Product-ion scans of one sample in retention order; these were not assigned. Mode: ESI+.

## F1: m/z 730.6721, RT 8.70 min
355.286 12
583.284 12
610.367 12
631.785 11
652.230 12
670.950 15
684.041 28
694.347 18
712.071 100
712.807 65

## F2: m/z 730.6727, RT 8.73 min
554.198 13
584.072 22
593.971 16
651.063 19
684.423 30
687.668 15
694.151 24
711.535 14
712.146 100
713.119 19

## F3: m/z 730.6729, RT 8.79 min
600.103 16
649.907 16
666.981 16
670.834 16
672.175 14
685.205 19
687.644 15
709.754 24
712.222 100
714.171 18

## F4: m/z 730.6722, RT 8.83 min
401.926 13
601.493 12
683.857 22
684.821 14
709.954 24
711.263 14
712.120 100
713.541 16
714.739 15
715.282 12

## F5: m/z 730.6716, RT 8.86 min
428.808 53
472.314 24
483.302 15
584.035 29
637.082 15
680.788 18
684.335 17
685.118 18
711.991 100
712.516 27

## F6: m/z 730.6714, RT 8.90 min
563.456 16
568.429 17
599.922 19
622.219 24
684.039 44
687.817 18
693.536 17
709.916 42
712.010 100
712.906 57

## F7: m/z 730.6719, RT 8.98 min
413.895 22
428.961 27
448.084 16
571.594 29
669.891 23
694.589 17
699.558 23
709.908 15
712.072 100
712.715 29

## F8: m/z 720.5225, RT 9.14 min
403.042 25
404.068 20
561.977 24
564.182 66
674.257 38
678.354 32
685.060 21
687.328 20
702.092 100
703.228 100

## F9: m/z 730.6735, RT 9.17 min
428.960 26
585.918 13
589.251 13
600.094 27
671.140 33
683.937 14
685.291 15
710.094 18
712.231 100
721.819 19

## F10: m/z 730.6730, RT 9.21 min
390.458 11
568.069 23
651.206 17
665.973 35
671.509 12
684.045 47
710.100 12
711.851 100
712.461 52
713.001 13

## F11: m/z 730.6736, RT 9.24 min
554.201 14
568.989 12
662.518 17
671.706 12
672.364 13
680.704 10
683.696 21
712.164 100
713.107 22
714.013 18

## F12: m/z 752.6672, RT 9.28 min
389.044 19
410.245 19
410.866 16
625.947 22
665.544 15
706.365 18
716.030 30
733.971 100
734.940 64
737.340 15

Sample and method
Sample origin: Homo sapiens
Preparation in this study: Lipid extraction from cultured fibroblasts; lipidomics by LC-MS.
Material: fibroblast cells
Treatment: human cytomegalovirus infection
Data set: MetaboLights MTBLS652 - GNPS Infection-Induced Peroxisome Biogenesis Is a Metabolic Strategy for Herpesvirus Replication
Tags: GNPS Metabolomics MetaboLights
